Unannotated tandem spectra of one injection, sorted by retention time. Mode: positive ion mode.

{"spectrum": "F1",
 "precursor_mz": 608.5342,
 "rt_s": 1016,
 "msms": [[588.4619, 1000], [589.4915, 600], [606.3419, 583], [590.5197, 535], [355.0151, 504], [605.3671, 265], [603.4796, 180], [491.1861, 173], [512.7718, 152], [552.3660, 144], [526.3348, 127], [328.2722, 120], [604.4286, 112], [353.3090, 110], [551.2502, 107], [203.0218, 106], [350.0571, 105], [342.9281, 104], [573.7099, 101], [606.5206, 99], [571.4943, 96], [405.2213, 96]]}

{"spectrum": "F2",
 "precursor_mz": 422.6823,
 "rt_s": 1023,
 "msms": [[336.2565, 1000], [337.2531, 262], [148.1032, 177], [322.2571, 108], [350.2715, 107], [195.0873, 104], [377.2032, 99], [134.1146, 63], [351.2535, 55], [296.2656, 49], [338.2736, 40], [323.2357, 32], [364.2798, 32], [120.1189, 24], [162.1957, 22], [366.3225, 21], [177.0540, 21]]}

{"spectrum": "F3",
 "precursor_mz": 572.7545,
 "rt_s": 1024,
 "msms": [[554.4515, 1000], [555.4578, 468], [257.2358, 254], [280.2848, 231], [275.1965, 138], [556.4418, 77], [536.4641, 68], [258.2211, 67], [537.4687, 41], [340.2159, 34], [322.3054, 33], [276.2903, 32], [274.1989, 28], [263.2399, 26], [281.2998, 25], [394.2948, 24], [376.2784, 20]]}

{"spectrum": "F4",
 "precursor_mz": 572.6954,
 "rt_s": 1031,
 "msms": [[554.4543, 1000], [555.5002, 305], [257.2499, 209], [280.2567, 178], [275.2419, 122], [556.4584, 104], [536.4590, 79], [541.4535, 66], [393.1181, 47], [258.2336, 40], [281.2505, 38], [372.2305, 35], [553.3503, 32], [527.3071, 30], [276.2905, 27], [263.2175, 27], [175.1785, 25], [323.2390, 23], [322.2309, 23], [255.2476, 22], [371.2665, 21], [274.3124, 21]]}

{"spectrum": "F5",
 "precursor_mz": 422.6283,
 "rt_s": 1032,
 "msms": [[336.2898, 1000], [195.0737, 579], [377.2324, 274], [337.2363, 254], [350.2928, 109], [322.2574, 71], [134.0811, 71], [148.1334, 61], [413.7101, 53], [378.2691, 50], [351.2241, 50], [296.1009, 45], [338.3124, 43], [177.1150, 43], [239.2544, 42], [120.0642, 42], [366.1649, 41], [196.0888, 40], [404.3259, 39], [394.1485, 38], [321.1389, 36], [340.3646, 36]]}

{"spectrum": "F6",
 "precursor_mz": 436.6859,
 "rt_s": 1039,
 "msms": [[350.2828, 1000], [336.2436, 670], [351.3024, 342], [337.2260, 311], [134.0726, 226], [148.0793, 192], [195.1337, 185], [391.1727, 159], [364.3059, 151], [329.1634, 76], [322.2083, 72], [352.2756, 70], [338.2824, 57], [392.3014, 56], [365.1991, 51], [394.3127, 45], [378.3016, 37], [377.2110, 36], [135.1085, 33], [310.1727, 30], [389.1565, 30], [391.3263, 28]]}

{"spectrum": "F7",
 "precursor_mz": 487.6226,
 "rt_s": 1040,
 "msms": [[445.2525, 1000], [305.1506, 320], [446.2283, 180], [315.1365, 122], [471.2922, 108], [429.3406, 93], [441.2046, 60], [469.3727, 57], [447.3151, 50], [271.1031, 50], [347.1785, 49], [444.1456, 43], [428.0858, 38], [457.3982, 37], [244.1831, 36], [302.1157, 33], [337.0715, 33], [358.7719, 33], [435.2734, 32], [250.2405, 32], [265.1075, 32], [306.1498, 32]]}

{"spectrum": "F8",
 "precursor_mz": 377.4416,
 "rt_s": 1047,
 "msms": [[293.1933, 1000], [251.1495, 412], [253.1996, 233], [307.2527, 224], [294.2091, 198], [283.2338, 160], [297.2446, 144], [252.1304, 139], [183.1101, 139], [225.2030, 121], [209.0971, 102], [213.2121, 99], [269.2407, 92], [223.1333, 90], [199.1300, 90], [311.2032, 85], [279.1541, 77], [211.1349, 74], [335.2201, 74], [185.1653, 64], [237.0754, 64], [321.2989, 62]]}

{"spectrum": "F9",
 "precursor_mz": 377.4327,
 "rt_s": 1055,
 "msms": [[293.1782, 1000], [251.1410, 484], [307.1917, 288], [253.1112, 284], [269.1987, 196], [297.1990, 179], [227.1390, 175], [283.2607, 141], [157.0685, 127], [279.1277, 121], [183.1489, 116], [171.0601, 114], [213.0989, 111], [223.1427, 96], [195.0570, 92], [155.1108, 92], [321.1575, 82], [185.1183, 81], [237.1624, 79], [294.2467, 79], [267.1919, 75], [197.0611, 67]]}

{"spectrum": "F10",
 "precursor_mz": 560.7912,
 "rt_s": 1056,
 "msms": [[542.4958, 1000], [524.5015, 794], [262.2524, 462], [543.4795, 424], [525.4924, 311], [512.5209, 227], [280.3103, 185], [496.5138, 118], [263.2279, 94], [544.5438, 86], [497.5378, 80], [530.3994, 72], [513.5690, 65], [526.4402, 51], [281.2650, 47], [245.2538, 43], [260.1553, 40], [498.4847, 35], [531.4237, 33]]}

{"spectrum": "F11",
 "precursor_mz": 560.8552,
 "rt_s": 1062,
 "msms": [[542.4907, 1000], [524.4946, 653], [543.4650, 403], [262.2804, 391], [525.4879, 269], [280.2617, 191], [496.5468, 141], [512.5485, 122], [263.2628, 105], [530.4822, 78], [513.4156, 75], [526.4747, 69], [544.5101, 58], [514.5421, 40], [245.2639, 40], [246.2211, 33], [281.2867, 31], [531.4562, 27], [325.3975, 20]]}

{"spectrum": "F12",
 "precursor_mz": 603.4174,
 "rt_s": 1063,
 "msms": [[265.2287, 1000], [247.1150, 388], [529.4601, 349], [571.8209, 336], [584.4801, 305], [585.2047, 301], [528.1735, 296], [474.7314, 269], [191.1468, 268], [581.1161, 264], [575.4592, 259], [446.1085, 254], [461.2685, 253], [494.4599, 250], [545.5127, 244], [541.2526, 243], [545.2675, 239], [559.8656, 235], [321.3433, 232], [519.1567, 216], [199.2094, 210], [273.2745, 204]]}

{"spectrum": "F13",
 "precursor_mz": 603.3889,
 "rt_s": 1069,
 "msms": [[265.2864, 1000], [571.7428, 571], [319.2015, 476], [583.4772, 394], [529.4752, 329], [583.1117, 287], [582.2698, 268], [475.3809, 239], [585.4312, 230], [561.3430, 230], [545.3279, 199], [593.2120, 195], [266.2139, 193], [435.0226, 183], [347.1485, 175], [510.5804, 172], [247.2347, 171], [583.9293, 167], [592.8297, 166], [577.3914, 164], [466.9328, 162], [558.2655, 161]]}

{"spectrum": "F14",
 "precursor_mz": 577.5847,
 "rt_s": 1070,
 "msms": [[560.4631, 1000], [575.3826, 158], [461.2896, 112], [326.1667, 83], [559.2535, 60], [265.2171, 57], [559.8259, 38], [556.4818, 37], [561.1464, 37], [239.0491, 35], [558.5002, 35], [542.5093, 33], [462.2072, 32], [557.5272, 31], [439.1994, 31], [313.2445, 31], [517.3309, 28], [545.3347, 28], [555.0229, 27], [534.5719, 26], [570.0582, 26], [518.0974, 26]]}

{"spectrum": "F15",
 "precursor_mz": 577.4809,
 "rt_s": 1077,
 "msms": [[560.4457, 1000], [575.3315, 197], [461.2653, 107], [557.5101, 91], [326.2141, 77], [560.9775, 66], [559.6406, 62], [265.2565, 60], [251.1114, 57], [558.3849, 49], [211.1116, 48], [558.9705, 38], [535.6156, 36], [313.2363, 36], [554.2477, 33], [239.2135, 31], [462.1774, 28], [566.9266, 25], [533.6535, 25], [544.5438, 25], [553.3029, 24], [342.2011, 23]]}

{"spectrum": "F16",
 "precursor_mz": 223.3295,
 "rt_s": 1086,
 "msms": [[200.8882, 1000], [180.9915, 843], [204.9020, 804], [182.9871, 750], [181.1729, 746], [205.1244, 514], [203.0925, 358], [198.8314, 346], [212.1470, 282], [179.1719, 246], [191.0530, 204], [201.9378, 194], [145.1443, 175], [125.0844, 157], [122.0914, 157], [219.8966, 154], [165.1529, 143], [183.1418, 121], [175.0931, 119], [221.1473, 116], [185.9905, 107], [153.0217, 107]]}

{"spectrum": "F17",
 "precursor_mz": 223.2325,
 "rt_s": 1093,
 "msms": [[205.0415, 1000], [122.0561, 720], [181.0924, 546], [182.9598, 514], [198.8825, 454], [203.0285, 296], [200.9212, 267], [204.0399, 249], [219.7720, 177], [197.9697, 159], [165.0721, 157], [166.1779, 126], [197.0234, 117], [162.9592, 70], [162.0844, 67]]}

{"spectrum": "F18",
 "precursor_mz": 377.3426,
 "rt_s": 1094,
 "msms": [[251.1762, 1000], [293.1781, 472], [278.9030, 284], [171.1223, 266], [159.1078, 265], [357.2117, 257], [249.1185, 255], [197.1362, 221], [252.1904, 177], [250.2090, 167], [253.1776, 152], [361.2763, 137], [157.1434, 136], [269.0681, 126], [183.1293, 114], [211.1235, 109], [307.2212, 102], [195.1127, 102], [237.1248, 99], [347.2365, 99], [155.1049, 96], [223.1702, 96]]}

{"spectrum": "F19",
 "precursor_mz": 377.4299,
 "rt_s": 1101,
 "msms": [[251.1520, 1000], [278.9572, 483], [197.1353, 419], [293.1817, 363], [171.0702, 319], [159.1047, 315], [252.1273, 307], [157.0600, 289], [253.1943, 277], [268.9343, 237], [249.1384, 203], [320.8417, 192], [211.1191, 167], [332.8542, 158], [294.1959, 150], [209.0957, 122], [185.1260, 113], [226.1171, 100], [155.0718, 95], [199.1827, 92], [250.1490, 91], [225.1750, 90]]}

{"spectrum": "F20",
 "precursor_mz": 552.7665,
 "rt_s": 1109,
 "msms": [[361.9064, 1000], [491.8869, 167], [523.5818, 135], [523.2336, 124], [362.9106, 119], [491.4467, 119], [492.7535, 105], [492.1183, 97], [359.8782, 85], [521.0490, 84], [490.0849, 69], [493.0205, 64], [523.9230, 63], [453.2453, 60], [471.6699, 58], [455.1738, 52], [491.0208, 48], [497.0221, 43], [475.7103, 38], [495.0862, 37], [494.5399, 36], [496.2334, 36]]}

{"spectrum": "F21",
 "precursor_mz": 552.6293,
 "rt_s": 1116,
 "msms": [[361.8795, 1000], [492.0464, 247], [523.0641, 211], [491.4779, 202], [492.7505, 172], [359.9149, 164], [362.9354, 163], [490.6856, 159], [492.2964, 156], [493.1185, 151], [523.4651, 127], [494.8003, 119], [522.5487, 118], [455.2523, 111], [490.2976, 104], [495.1617, 102], [493.3796, 101], [523.8030, 100], [493.7460, 89], [497.3071, 82], [510.1674, 78], [495.9484, 76]]}

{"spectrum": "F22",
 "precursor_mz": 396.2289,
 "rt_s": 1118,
 "msms": [[376.2784, 1000], [363.2943, 946], [377.2815, 826], [253.1864, 539], [378.2566, 511], [311.1854, 501], [337.3044, 481], [271.1841, 479], [269.1635, 420], [251.1576, 388], [293.2187, 337], [364.2702, 205], [310.1549, 183], [217.1623, 181], [381.3129, 181], [294.9288, 168], [379.2964, 165], [338.2659, 159], [297.2028, 147], [270.1502, 143], [199.1311, 141], [252.1752, 140]]}

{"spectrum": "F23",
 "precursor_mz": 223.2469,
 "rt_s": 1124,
 "msms": [[205.0047, 1000], [181.0213, 641], [122.0639, 478], [165.0268, 360], [178.0738, 267], [206.9592, 253], [197.8523, 180], [205.8106, 168], [163.0826, 168], [175.1812, 149], [176.9789, 142], [198.9596, 133], [154.8968, 120], [121.0182, 117], [149.1199, 107], [177.2183, 91], [200.8681, 89], [151.1009, 85], [178.9906, 82], [156.8963, 79]]}

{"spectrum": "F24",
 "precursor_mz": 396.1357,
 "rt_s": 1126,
 "msms": [[363.2451, 1000], [376.3080, 951], [377.2851, 762], [378.2640, 703], [253.1881, 599], [337.3243, 471], [271.1737, 465], [269.1415, 465], [311.1888, 432], [251.1595, 414], [338.3154, 234], [364.3116, 228], [379.3344, 182], [364.0566, 167], [270.1411, 166], [293.2025, 166], [252.1666, 137], [381.1990, 127], [325.2034, 124], [199.1488, 118], [211.1372, 118], [217.1267, 115]]}

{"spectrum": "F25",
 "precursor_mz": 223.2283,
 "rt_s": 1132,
 "msms": [[181.0428, 1000], [205.0416, 760], [203.1759, 299], [183.0456, 203], [203.9525, 193], [122.0599, 188], [165.1018, 146], [198.9441, 139], [194.1467, 137], [123.0145, 120], [163.1373, 102], [147.1592, 97], [178.0163, 96], [182.1291, 89], [202.7724, 87], [176.9451, 80], [220.9595, 78]]}

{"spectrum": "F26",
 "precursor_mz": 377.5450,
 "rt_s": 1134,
 "msms": [[251.1615, 1000], [278.9608, 562], [293.1719, 348], [159.1382, 344], [320.8539, 267], [171.1368, 262], [197.1045, 232], [183.0728, 215], [157.1557, 205], [252.1569, 199], [332.8961, 176], [269.0186, 162], [253.1314, 157], [249.2258, 148], [307.2208, 123], [250.1593, 117], [209.1243, 110], [240.8748, 104], [185.0654, 95], [359.9362, 89], [323.0999, 80], [172.1631, 76]]}

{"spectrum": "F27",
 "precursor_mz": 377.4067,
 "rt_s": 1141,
 "msms": [[251.1704, 1000], [171.1257, 381], [159.0930, 376], [278.8962, 308], [252.1932, 290], [320.8209, 288], [293.2170, 236], [157.0767, 225], [197.1182, 207], [249.1121, 200], [253.1453, 183], [142.0932, 143], [183.1804, 128], [269.0168, 119], [361.2791, 113], [195.0774, 112], [211.0951, 110], [185.1076, 105], [358.1480, 104], [250.1430, 100], [332.8726, 97], [331.9679, 97]]}

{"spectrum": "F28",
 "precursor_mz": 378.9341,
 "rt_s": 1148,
 "msms": [[253.1710, 1000], [295.2355, 802], [309.2130, 569], [159.0849, 548], [171.0547, 492], [157.1094, 418], [199.1319, 305], [239.1639, 242], [185.1113, 240], [197.0849, 239], [145.0506, 238], [241.1995, 217], [252.1357, 210], [211.1325, 208], [293.1993, 206], [310.1509, 176], [213.0866, 175], [255.1553, 152], [281.1855, 151], [254.1056, 151], [267.1690, 149], [251.0798, 143]]}

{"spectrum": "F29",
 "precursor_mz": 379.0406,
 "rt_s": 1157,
 "msms": [[253.1718, 1000], [309.2076, 658], [295.1691, 488], [159.1227, 378], [157.1018, 232], [145.1137, 180], [310.1940, 178], [269.1505, 171], [323.2205, 168], [255.2350, 163], [293.1630, 163], [197.0803, 161], [185.1468, 161], [213.1069, 152], [187.1291, 151], [225.0634, 147], [271.1267, 143], [170.9908, 138], [133.1133, 127], [281.1750, 122], [143.1349, 118], [296.1942, 107]]}

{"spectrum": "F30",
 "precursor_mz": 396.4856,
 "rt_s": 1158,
 "msms": [[363.2327, 1000], [253.1704, 761], [271.1759, 490], [378.2794, 485], [377.2933, 428], [379.2244, 404], [337.2469, 397], [364.3170, 337], [338.3169, 242], [251.1792, 240], [254.1431, 190], [311.1947, 183], [378.7700, 171], [293.1813, 166], [199.1866, 156], [147.0921, 147], [272.1024, 147], [269.1019, 147], [228.0650, 141], [325.2327, 136], [157.1340, 126], [382.3041, 120]]}

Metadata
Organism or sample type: Fungi
MS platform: amaZon X
Preparation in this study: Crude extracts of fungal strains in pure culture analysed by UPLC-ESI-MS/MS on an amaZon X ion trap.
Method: UPLC-ESI-MS/MS, amaZon X
Setting: root endosphere isolate
Material: crude extract of pure fungal culture
Data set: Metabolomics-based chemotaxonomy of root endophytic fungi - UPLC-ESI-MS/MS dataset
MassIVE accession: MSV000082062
